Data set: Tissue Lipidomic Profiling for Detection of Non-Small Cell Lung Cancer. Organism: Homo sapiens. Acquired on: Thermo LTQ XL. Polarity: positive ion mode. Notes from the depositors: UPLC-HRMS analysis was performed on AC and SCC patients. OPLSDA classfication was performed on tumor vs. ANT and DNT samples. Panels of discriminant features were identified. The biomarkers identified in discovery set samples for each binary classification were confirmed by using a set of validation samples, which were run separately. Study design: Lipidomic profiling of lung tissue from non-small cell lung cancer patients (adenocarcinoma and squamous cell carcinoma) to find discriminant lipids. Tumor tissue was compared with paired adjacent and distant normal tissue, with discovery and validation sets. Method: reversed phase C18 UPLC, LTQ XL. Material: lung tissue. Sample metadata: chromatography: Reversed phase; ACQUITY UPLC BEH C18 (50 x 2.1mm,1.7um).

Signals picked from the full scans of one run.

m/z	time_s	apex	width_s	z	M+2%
874.7881	1022	2.3e7	9	1	21
900.8028	1022	1.6e7	11	1	29
100.0906	1022	9.5e5	7	-	-
796.7392	1022	9.4e5	11	1	9
100.2021	1022	5.9e5	10	-	-
1341.2173	1022	2.5e5	6	1	57
100.3138	1022	2.4e5	10	-	-
848.7722	1023	7.8e6	11	1	16
822.7560	1023	3.1e6	11	1	-
692.6333	1023	3.3e5	7	1	8
976.8325	1024	8.9e5	18	1	-
121.1219	1025	1.0e6	22	-	-
718.6498	1027	6.9e5	7	1	9
926.8182	1027	5.1e6	17	-	-
102.9812	1027	3.0e5	8	-	-
952.8338	1029	2.7e6	10	1	-
168.1229	1029	6.1e5	9	-	-
810.7556	1031	8.6e5	9	1	9
978.8471	1031	4.8e5	11	1	-
836.7720	1032	1.9e6	11	1	-
862.7878	1032	1.6e6	12	1	-
888.8023	1032	8.0e5	9	1	-
927.8216	1033	3.3e6	16	-	-
102.1271	1033	5.2e5	9	-	-
102.9814	1033	2.9e5	7	-	-
121.1219	1037	1.0e6	4	-	-
930.8454	1037	9.7e5	11	1	-
876.8038	1038	1.4e7	10	1	22
902.8187	1038	1.2e7	10	1	28
100.3146	1038	7.0e5	9	-	-
100.4261	1038	4.3e5	10	-	-
881.7564	1038	3.0e5	11	1	17
850.7879	1040	5.9e6	10	1	17
824.7717	1040	2.7e6	9	1	10
928.8319	1041	2.6e6	15	1	-
1319.2358	1041	1.1e6	6	1	33
121.1218	1043	1.1e6	10	-	-
980.8626	1043	2.4e5	10	1	-
954.8489	1044	1.1e6	9	1	-
864.8029	1047	1.0e6	10	1	-
